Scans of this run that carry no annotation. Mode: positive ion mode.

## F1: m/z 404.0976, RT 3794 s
115.985 6; 117.005 6
181.993 6; 291.270 8
339.220 12; 340.222 14
359.059 23; 369.239 8
370.240 14; 371.245 100
372.247 68; 386.069 7
386.091 9; 386.265 7

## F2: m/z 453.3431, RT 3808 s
209.165 20; 210.149 6
226.192 11; 336.229 20
337.232 2; 343.307 3
417.323 4; 435.334 100
436.337 30; 453.344 83

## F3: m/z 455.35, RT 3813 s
209.165 18; 210.149 4
210.168 16; 211.152 4
226.191 6; 227.195 5
327.284 2; 336.228 7
337.232 17; 418.326 6
436.336 100; 437.339 8
455.350 69

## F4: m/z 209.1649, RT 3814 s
82.065 3; 83.085 6
96.081 4; 100.112 85
110.060 10; 122.060 2
127.087 64; 139.087 100
192.138 8; 209.165 45

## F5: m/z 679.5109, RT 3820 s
209.166 3; 326.283 4
336.231 7; 435.336 16
436.320 5; 452.363 9
453.347 4; 552.452 2
562.400 5; 569.479 3
643.496 6; 661.506 82
662.509 23; 679.516 100

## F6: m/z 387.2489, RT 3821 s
227.176 2; 228.159 2
337.212 29; 355.223 30
369.080 2; 369.238 100

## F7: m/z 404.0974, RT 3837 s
138.900 7; 179.084 6
201.199 6; 339.219 9
347.058 6; 348.288 6
358.059 6; 359.059 19
369.236 6; 370.243 11
371.245 100; 372.247 72
386.084 8; 397.342 6

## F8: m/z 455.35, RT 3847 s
209.165 20; 210.149 4
210.168 19; 211.152 4
226.191 6; 227.195 6
336.228 7; 337.232 18
418.326 6; 436.336 100
437.339 22; 455.350 48

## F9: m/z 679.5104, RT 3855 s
209.166 4; 326.283 5
336.230 9; 435.336 18
436.320 5; 452.363 9
453.347 5; 552.452 3
562.400 6; 569.479 3
643.495 7; 661.506 100
662.510 18; 679.516 89

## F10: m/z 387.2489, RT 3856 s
227.175 3; 337.212 29
355.223 31; 369.080 2
369.238 100

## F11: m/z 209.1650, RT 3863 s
82.065 3; 83.085 5
84.081 2; 96.081 5
98.097 2; 100.112 100
110.060 10; 127.087 67
139.087 99; 192.139 6
209.165 46

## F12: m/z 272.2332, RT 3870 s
156.883 3; 169.878 3
187.209 3; 200.979 5
201.974 17; 215.059 3
227.174 4; 229.209 4
244.202 8; 250.916 3
255.026 5; 255.170 100
256.020 10

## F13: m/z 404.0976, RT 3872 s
111.109 5; 172.916 5
314.795 6; 321.340 6
321.971 6; 339.219 14
340.220 13; 341.196 13
359.059 19; 370.242 16
371.244 100; 372.247 81
385.257 6; 386.085 9

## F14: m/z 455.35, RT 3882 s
209.165 18; 210.149 4
210.168 17; 211.152 3
226.191 5; 227.195 5
327.284 2; 336.228 6
337.232 16; 418.326 6
436.336 100; 437.339 12
455.350 55

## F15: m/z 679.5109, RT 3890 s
209.166 4; 326.282 4
336.230 7; 435.336 16
436.320 5; 452.363 9
453.346 4; 552.452 2
562.400 6; 569.479 3
643.495 6; 661.506 86
662.509 23; 679.516 100

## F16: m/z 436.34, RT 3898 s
209.165 26; 210.149 17
210.168 6; 211.152 5
226.191 52; 227.195 15
228.159 4; 326.280 4
335.244 6; 336.228 100
337.232 53; 417.322 36
418.326 24; 436.336 19

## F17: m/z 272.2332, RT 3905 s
116.928 4; 121.041 4
142.983 4; 187.231 4
196.028 4; 196.214 4
197.916 4; 200.977 4
201.974 18; 244.203 5
254.186 8; 255.025 7
255.170 100; 256.020 11

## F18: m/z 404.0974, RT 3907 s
164.153 4; 202.787 4
339.219 12; 340.221 7
359.060 15; 359.170 28
368.260 4; 369.239 8
370.241 16; 371.245 100
372.247 40; 386.068 5
386.089 4; 386.236 5

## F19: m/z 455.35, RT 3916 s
209.165 18; 210.149 4
210.168 17; 211.152 3
226.191 5; 227.195 5
327.284 2; 336.228 6
337.232 15; 418.326 6
436.336 100; 437.339 13
455.350 55

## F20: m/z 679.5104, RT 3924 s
209.166 3; 326.282 4
336.230 7; 435.336 16
436.320 5; 452.362 9
453.346 4; 552.452 2
562.399 6; 569.478 3
643.495 6; 661.505 86
662.509 23; 679.515 100

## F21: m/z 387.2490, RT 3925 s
227.175 3; 228.159 3
242.175 3; 337.212 37
355.223 32; 369.238 100

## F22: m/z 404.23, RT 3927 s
135.136 5; 177.203 4
189.074 4; 274.184 4
339.222 5; 340.221 8
353.818 4; 359.059 16
359.170 100; 370.242 13
371.245 35; 372.247 57
386.083 7; 386.239 9

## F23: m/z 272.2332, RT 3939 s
76.873 4; 89.056 4
94.872 3; 111.990 4
114.916 3; 170.107 4
173.098 4; 200.978 4
201.974 22; 227.175 4
244.202 6; 254.185 4
255.170 100; 256.021 13

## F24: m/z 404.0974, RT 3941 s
136.890 5; 187.039 5
338.216 8; 339.219 11
340.221 10; 341.232 5
359.060 18; 359.169 10
370.242 14; 371.244 100
372.247 70; 383.224 5
385.263 5; 386.234 6

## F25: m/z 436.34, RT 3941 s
209.165 25; 210.149 17
210.168 7; 211.152 4
226.191 54; 227.195 14
228.159 5; 326.280 5
335.244 5; 336.228 100
337.232 50; 417.323 35
418.326 24; 436.336 21

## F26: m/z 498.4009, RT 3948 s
250.981 7; 337.214 28
382.236 17; 391.746 32
392.247 21; 411.071 7
445.288 7; 454.348 29
455.326 11; 463.294 14
481.104 10; 481.304 100
481.340 17; 481.494 7

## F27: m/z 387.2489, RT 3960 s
227.175 3; 242.175 2
337.212 30; 355.223 30
369.238 100

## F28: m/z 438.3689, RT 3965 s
202.050 2; 393.311 11
394.140 10; 394.315 100
395.067 2; 412.075 3
412.095 11; 421.269 12
422.113 12; 422.172 5

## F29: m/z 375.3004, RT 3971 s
179.143 3; 231.211 22
248.237 5; 249.221 48
266.248 100; 291.207 4
305.222 7; 357.290 41
375.301 38

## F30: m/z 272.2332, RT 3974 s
64.931 4; 110.137 4
116.985 5; 118.949 4
128.143 7; 148.940 5
177.940 4; 180.819 5
201.861 4; 201.974 18
244.202 7; 247.791 5
255.170 100; 256.021 17

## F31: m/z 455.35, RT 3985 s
209.165 20; 210.149 4
210.168 20; 211.152 4
226.191 6; 227.195 5
327.284 2; 336.228 7
337.232 18; 418.326 6
436.336 100; 437.339 25
455.350 52

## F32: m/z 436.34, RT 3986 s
209.165 25; 210.149 18
210.168 6; 211.152 5
226.191 51; 227.195 15
228.159 4; 326.280 5
335.244 5; 336.228 100
337.232 54; 417.322 36
418.326 23; 436.336 22

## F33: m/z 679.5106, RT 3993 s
209.166 4; 326.282 5
336.230 8; 435.336 19
436.320 5; 452.363 10
453.346 4; 552.452 3
562.400 6; 569.478 3
643.495 6; 661.505 100
662.509 22; 679.515 100

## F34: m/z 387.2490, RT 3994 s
227.175 3; 337.212 29
355.223 30; 369.238 100

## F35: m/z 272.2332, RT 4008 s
115.962 5; 128.143 5
131.846 4; 140.119 4
189.817 4; 194.148 4
200.978 5; 201.974 16
227.941 4; 244.007 5
244.202 8; 254.187 6
255.170 100; 256.021 15

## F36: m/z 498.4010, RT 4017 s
276.696 6; 337.213 18
373.976 7; 382.235 29
391.745 28; 392.247 20
411.166 10; 425.021 8
454.349 23; 455.323 9
463.293 19; 481.305 100
481.340 9; 482.290 9

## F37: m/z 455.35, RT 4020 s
209.165 16; 210.149 3
210.168 16; 211.152 3
226.191 5; 227.195 5
336.228 6; 337.232 17
418.326 6; 436.336 100
437.339 6; 455.349 61

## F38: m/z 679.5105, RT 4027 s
209.166 4; 326.282 5
336.230 8; 435.336 19
436.320 5; 452.362 10
453.346 4; 552.452 3
562.400 7; 569.478 3
643.495 7; 661.505 100
662.509 19; 679.515 92

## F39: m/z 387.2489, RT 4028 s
227.175 3; 228.159 2
337.212 29; 355.223 29
369.238 100

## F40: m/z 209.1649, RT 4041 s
82.065 3; 83.085 4
96.081 5; 100.112 83
110.060 9; 122.060 3
127.087 62; 139.087 100
192.138 6; 209.165 46

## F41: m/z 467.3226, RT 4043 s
210.149 2; 336.228 4
337.212 13; 354.239 17
431.301 2; 449.312 100
449.348 5; 450.296 4

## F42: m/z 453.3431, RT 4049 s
209.165 20; 210.149 6
226.192 10; 336.229 20
337.233 2; 343.308 3
417.324 4; 435.334 100
436.338 30; 453.344 85

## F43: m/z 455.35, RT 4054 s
209.165 18; 210.149 4
210.168 17; 211.152 4
226.191 5; 227.195 5
327.284 2; 336.228 7
337.232 18; 418.326 6
436.336 100; 437.339 11
455.350 60

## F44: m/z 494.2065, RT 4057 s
393.086 17; 449.098 31
449.149 100

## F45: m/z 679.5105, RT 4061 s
209.166 3; 326.282 4
336.230 7; 337.214 2
435.336 16; 436.320 5
452.363 9; 453.346 4
562.400 5; 569.479 3
643.495 6; 661.506 82
662.509 24; 679.515 100

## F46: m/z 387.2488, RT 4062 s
227.176 3; 228.159 2
242.175 2; 337.212 33
355.223 31; 369.238 100

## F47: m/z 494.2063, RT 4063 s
337.208 11; 367.802 7
397.474 7; 430.161 8
450.085 8; 450.096 8
450.152 54; 458.233 7
467.050 15; 468.034 24
477.069 12; 477.108 100
477.343 7; 477.371 7

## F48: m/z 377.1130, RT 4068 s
303.040 3; 321.051 12
331.071 17; 349.082 100
377.113 35

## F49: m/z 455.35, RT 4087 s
209.165 18; 210.149 4
210.168 18; 211.152 4
226.191 6; 227.195 6
336.228 6; 337.232 18
418.326 6; 436.336 100
437.339 13; 455.350 63

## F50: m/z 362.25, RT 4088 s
197.928 3; 199.070 3
258.030 3; 267.819 3
284.147 4; 299.185 58
317.196 100; 335.102 4

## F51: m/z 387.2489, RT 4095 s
227.175 3; 228.159 2
242.175 2; 337.212 33
355.223 30; 369.238 100

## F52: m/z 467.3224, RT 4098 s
210.149 2; 336.228 6
337.212 15; 354.239 17
431.301 2; 449.312 100
449.348 7; 450.297 4

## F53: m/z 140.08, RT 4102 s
58.065 6; 60.076 6
64.883 6; 65.055 7
90.897 6; 94.971 7
98.071 28; 98.961 9
106.143 6; 122.071 100
123.861 6; 136.006 11
137.183 6

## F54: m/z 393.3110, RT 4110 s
266.248 3; 357.290 6
375.301 100; 376.304 27
393.311 5

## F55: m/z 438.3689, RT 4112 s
202.050 4; 393.311 11
394.139 7; 394.314 100
395.067 3; 412.071 3
412.095 16; 421.270 15
421.317 2; 422.114 16
422.171 6

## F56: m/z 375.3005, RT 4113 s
179.143 3; 231.211 23
248.237 5; 249.221 46
266.248 100; 291.207 4
305.222 7; 357.290 41
375.301 64

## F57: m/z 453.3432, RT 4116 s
209.165 20; 210.149 6
226.192 11; 336.229 20
337.232 2; 343.307 3
417.324 5; 435.334 100
436.337 30; 453.344 89

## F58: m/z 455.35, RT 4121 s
209.165 17; 210.149 4
210.168 17; 211.152 4
226.191 5; 227.195 5
327.284 2; 336.228 6
337.232 16; 418.326 6
436.336 100; 437.339 11
455.350 58

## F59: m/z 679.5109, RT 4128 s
209.166 3; 326.282 4
336.230 7; 435.336 16
436.320 5; 452.363 9
453.346 5; 552.452 2
562.400 6; 569.478 3
643.495 6; 661.505 88
662.509 24; 679.515 100

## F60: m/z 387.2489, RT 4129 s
227.175 3; 228.159 2
337.212 32; 355.223 31
369.238 100

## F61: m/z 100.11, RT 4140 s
56.944 7; 61.958 6
62.043 8; 62.919 6
67.058 6; 72.068 100
72.081 19; 84.897 6

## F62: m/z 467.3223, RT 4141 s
210.149 3; 241.155 2
336.228 6; 337.212 16
354.239 17; 431.302 2
449.312 100; 449.348 5
450.297 4

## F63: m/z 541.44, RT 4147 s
145.977 2; 158.183 2
190.963 3; 201.102 100
236.742 3; 259.298 3
370.382 3; 387.097 3
445.708 2; 453.345 10
469.999 3; 495.111 3
523.113 61; 524.113 6

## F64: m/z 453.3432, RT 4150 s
209.165 20; 210.149 6
226.192 11; 336.229 19
343.307 3; 417.324 4
435.334 100; 436.337 30
453.344 80

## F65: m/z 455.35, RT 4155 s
209.165 17; 210.149 4
210.168 17; 211.152 3
226.191 5; 227.195 5
336.228 6; 337.232 18
418.326 6; 436.336 100
437.339 13; 455.350 62

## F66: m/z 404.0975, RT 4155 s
107.854 6; 329.245 6
338.214 9; 339.218 10
340.220 15; 359.059 15
370.241 19; 371.245 80
372.247 100; 373.092 37
374.095 27; 386.088 7
388.115 93; 389.119 52

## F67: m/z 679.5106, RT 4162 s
209.166 3; 326.282 4
336.230 7; 435.336 16
436.320 5; 452.363 9
453.346 4; 552.452 2
562.400 5; 569.479 3
643.495 6; 661.506 83
662.509 23; 679.515 100

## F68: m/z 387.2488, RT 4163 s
227.175 3; 228.159 2
242.175 2; 337.212 36
355.223 32; 369.238 100

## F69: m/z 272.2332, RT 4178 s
136.005 4; 144.014 3
145.171 3; 201.974 10
215.201 3; 227.177 4
244.202 6; 254.186 8
254.212 12; 255.025 4
255.170 100; 256.022 6
260.959 3; 262.746 3

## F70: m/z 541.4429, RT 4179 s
201.102 100; 208.954 2
270.067 2; 303.974 2
322.952 3; 418.118 2
446.970 2; 450.951 3
453.345 15; 476.086 2
496.122 3; 501.283 2
523.113 46; 524.115 4

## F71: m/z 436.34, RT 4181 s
209.165 27; 210.149 18
210.168 5; 211.152 4
226.191 51; 227.195 12
228.159 4; 326.280 8
335.244 5; 336.228 100
337.232 43; 417.322 40
418.326 23; 436.336 25

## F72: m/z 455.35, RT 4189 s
209.165 18; 210.149 4
210.168 16; 211.152 4
226.191 5; 227.195 5
327.284 3; 336.228 6
337.232 18; 418.326 7
436.336 100; 437.339 8
455.350 63

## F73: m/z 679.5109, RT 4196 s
209.166 3; 326.283 4
336.230 6; 337.215 2
435.336 15; 436.320 4
452.363 8; 453.346 4
562.400 5; 569.479 3
643.496 5; 661.506 72
662.509 22; 679.516 100

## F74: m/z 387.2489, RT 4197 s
227.175 3; 228.159 3
242.175 2; 337.212 37
355.223 31; 369.238 100

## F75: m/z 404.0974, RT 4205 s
101.064 7; 108.879 7
113.139 6; 160.893 7
188.775 7; 246.131 7
340.221 15; 359.059 25
370.242 15; 371.244 96
372.247 100; 386.236 8
388.115 10; 389.121 10

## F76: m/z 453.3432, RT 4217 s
209.165 20; 210.149 6
226.192 11; 336.229 20
337.233 3; 343.308 3
417.324 4; 435.334 100
436.338 30; 453.345 84

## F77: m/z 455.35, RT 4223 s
209.165 17; 210.149 4
210.168 15; 211.152 4
226.191 5; 227.195 5
336.228 6; 337.232 16
418.326 6; 436.336 100
437.339 4; 455.350 62

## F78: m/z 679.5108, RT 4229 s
209.166 4; 326.282 4
336.230 7; 435.336 17
436.320 5; 452.363 9
453.346 4; 552.452 2
562.400 6; 569.479 3
643.495 6; 661.506 87
662.509 23; 679.516 100

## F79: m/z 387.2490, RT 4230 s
227.175 3; 228.159 2
337.212 34; 355.223 30
369.238 100

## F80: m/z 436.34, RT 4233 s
209.165 26; 210.149 16
210.168 5; 211.152 4
226.191 55; 227.195 13
228.159 5; 326.280 6
335.244 6; 336.228 100
337.232 52; 417.322 38
418.326 23; 436.336 26

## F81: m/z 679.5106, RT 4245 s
209.166 5; 326.282 5
336.230 10; 435.335 25
436.319 5; 452.362 10
453.346 5; 552.451 3
562.399 7; 569.478 3
643.494 6; 661.505 100
662.508 31; 679.515 52

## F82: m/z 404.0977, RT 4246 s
111.058 6; 130.161 6
268.871 6; 278.291 6
337.948 6; 339.219 12
340.219 9; 349.130 7
359.059 20; 370.242 18
371.245 64; 372.247 100
384.267 6; 389.139 6

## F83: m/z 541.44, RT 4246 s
184.234 3; 198.885 3
201.102 100; 302.045 3
315.108 3; 319.886 3
324.257 3; 341.148 3
356.224 2; 417.876 3
453.344 15; 496.116 3
523.113 46; 524.115 3

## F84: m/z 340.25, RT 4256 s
210.149 27; 211.152 2
227.175 17; 228.159 5
267.723 3; 276.728 100
277.229 20; 322.035 6
322.249 2; 331.254 69
331.755 13

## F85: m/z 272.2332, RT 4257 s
80.082 4; 98.975 4
123.890 5; 143.163 4
145.134 5; 164.949 5
179.080 4; 199.960 4
201.974 25; 241.765 4
244.203 6; 254.188 5
255.170 100; 256.021 16

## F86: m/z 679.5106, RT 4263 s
209.166 3; 326.282 4
336.230 6; 337.214 2
435.336 15; 436.320 4
452.362 8; 453.346 4
562.399 5; 569.478 3
643.495 5; 661.505 74
662.509 22; 679.515 100

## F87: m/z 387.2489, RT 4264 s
227.175 3; 228.159 2
242.175 2; 337.212 34
355.223 31; 369.238 100

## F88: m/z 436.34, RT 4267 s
209.165 24; 210.149 17
210.168 4; 211.152 4
226.191 49; 227.195 10
228.159 4; 326.280 5
335.244 5; 336.228 100
337.232 39; 417.322 39
418.326 20; 436.336 25

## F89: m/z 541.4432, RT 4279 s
201.103 100; 222.933 2
453.345 20; 489.355 2
496.126 6; 523.115 34
524.118 4

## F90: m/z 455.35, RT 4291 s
209.165 17; 210.149 4
210.168 15; 211.152 3
226.191 5; 227.195 5
327.284 2; 336.228 6
337.232 16; 418.326 6
436.336 100; 437.339 5
455.349 68

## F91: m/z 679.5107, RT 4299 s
209.166 4; 326.282 5
336.230 8; 435.336 18
436.319 5; 452.362 10
453.346 4; 552.452 3
562.399 7; 569.478 3
643.495 6; 661.505 100
662.509 16; 679.515 85

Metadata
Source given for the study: environmental samples
MS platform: LTQ Orbitrap Velos Pro
Preparation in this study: Filtered stream water, nano-HPLC on in-house C18 column (ACN/water/formic acid gradient), LTQ Orbitrap Velos Pro, positive ESI, data-dependent top 5 CID MS2.
Material: stream water
Microcosm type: abiotic
Setting: East Elk stream
Treatment: DBNPA biocide
Health: hydraulic fracturing unimpacted
Time: day 7
Project: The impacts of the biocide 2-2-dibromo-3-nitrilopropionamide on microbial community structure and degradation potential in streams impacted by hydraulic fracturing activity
